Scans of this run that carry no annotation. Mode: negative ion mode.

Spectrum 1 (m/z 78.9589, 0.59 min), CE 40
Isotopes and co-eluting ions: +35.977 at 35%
78.9187	5%
78.9589	100%

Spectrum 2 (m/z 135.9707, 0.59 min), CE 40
109.9419	100%
135.9703	9%

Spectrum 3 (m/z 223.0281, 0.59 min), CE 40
74.9907	15%
149.0091	9%
206.9978	5%
223.0281	100%

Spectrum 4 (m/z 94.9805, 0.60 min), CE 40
77.9695	100%
78.9589	14%

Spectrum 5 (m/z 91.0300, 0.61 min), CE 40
59.9670	6%
74.9906	100%

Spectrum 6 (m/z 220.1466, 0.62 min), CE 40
55.0388	1%
55.0443	1%
55.0467	1%
95.0867	1%
134.0696	2%
148.0531	6%
153.1743	1%
205.1233	28%
206.8748	1%
220.1467	100%

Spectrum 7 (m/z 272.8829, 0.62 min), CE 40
61.9881	29%
116.9283	100%
272.8833	41%

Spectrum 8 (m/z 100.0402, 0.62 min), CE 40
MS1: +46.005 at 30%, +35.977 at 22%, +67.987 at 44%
56.0241	9%
58.0296	100%

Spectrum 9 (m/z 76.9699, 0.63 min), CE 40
59.9670	2%
59.9850	5%
61.9640	1%
76.9699	100%

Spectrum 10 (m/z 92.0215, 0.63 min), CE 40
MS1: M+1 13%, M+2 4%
59.9669	6%
60.9665	6%
74.9907	24%
75.9901	100%
92.0202	16%

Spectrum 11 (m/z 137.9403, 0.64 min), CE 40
108.0215	100%
111.9374	53%
137.9405	24%

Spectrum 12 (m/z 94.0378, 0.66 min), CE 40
66.0348	10%
75.9900	4%
76.9699	59%
94.0377	100%

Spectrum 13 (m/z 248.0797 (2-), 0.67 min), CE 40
79.9574	6%
166.0542	4%
176.9932	8%
184.0017	91%
184.5041	15%
188.5980	4%
191.0096	8%
230.7860	5%
248.0798	100%
407.8488	4%

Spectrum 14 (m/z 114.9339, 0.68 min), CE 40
71.0134	6%
71.0501	47%
97.9311	13%
114.9347	100%

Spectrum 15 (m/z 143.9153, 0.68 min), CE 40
65.0863	5%
76.0362	5%
99.9257	100%
143.9151	10%

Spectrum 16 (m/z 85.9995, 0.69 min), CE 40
58.0298	4%
61.8979	4%
85.9995	100%

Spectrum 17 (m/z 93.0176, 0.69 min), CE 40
65.0394	33%
73.0114	54%
74.9906	100%
76.9876	61%

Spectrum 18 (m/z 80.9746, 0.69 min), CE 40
62.9639	5%
78.9590	100%
80.9745	100%

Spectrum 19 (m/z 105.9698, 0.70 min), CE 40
59.9963	23%
64.0191	19%
65.0143	21%
78.9590	100%
105.9696	5%

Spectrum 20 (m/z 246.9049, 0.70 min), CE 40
62.5155	4%
232.6714	8%
246.9051	100%

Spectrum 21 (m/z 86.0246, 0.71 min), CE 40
85.9995	100%
86.0244	14%
86.0328	4%
86.0610	5%

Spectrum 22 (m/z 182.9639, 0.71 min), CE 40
57.0341	26%
95.0137	52%
109.0167	43%
112.9611	37%
123.0084	100%
137.0112	41%
153.0063	82%
162.9281	29%
173.8845	26%

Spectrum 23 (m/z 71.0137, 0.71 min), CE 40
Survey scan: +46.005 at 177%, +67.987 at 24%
71.0137	100%

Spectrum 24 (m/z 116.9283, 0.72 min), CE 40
71.0843	4%
74.0244	6%
100.9258	100%

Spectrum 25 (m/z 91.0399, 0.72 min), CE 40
59.9670	6%
74.9906	100%

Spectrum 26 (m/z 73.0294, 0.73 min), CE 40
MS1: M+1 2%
58.0053	1%
73.0294	100%

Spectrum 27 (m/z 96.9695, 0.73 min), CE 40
78.9589	100%
96.9693	18%

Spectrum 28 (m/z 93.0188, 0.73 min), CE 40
65.0395	32%
73.0115	51%
74.9907	100%
76.9875	58%

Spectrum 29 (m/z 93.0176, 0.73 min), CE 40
65.0396	25%
73.0114	48%
74.9906	100%
76.9875	69%

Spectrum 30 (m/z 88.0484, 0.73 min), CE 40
66.9940	10%
88.0482	100%

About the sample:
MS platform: Thermo Q Exactive HF-X Orbitrap
This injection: run type: pooled QC; method: data-dependent MS/MS, negative mode; chromatography: HILIC; SeQuant ZIC- pHILIC (150 x 2.1mm,5um); material: Brain
Project: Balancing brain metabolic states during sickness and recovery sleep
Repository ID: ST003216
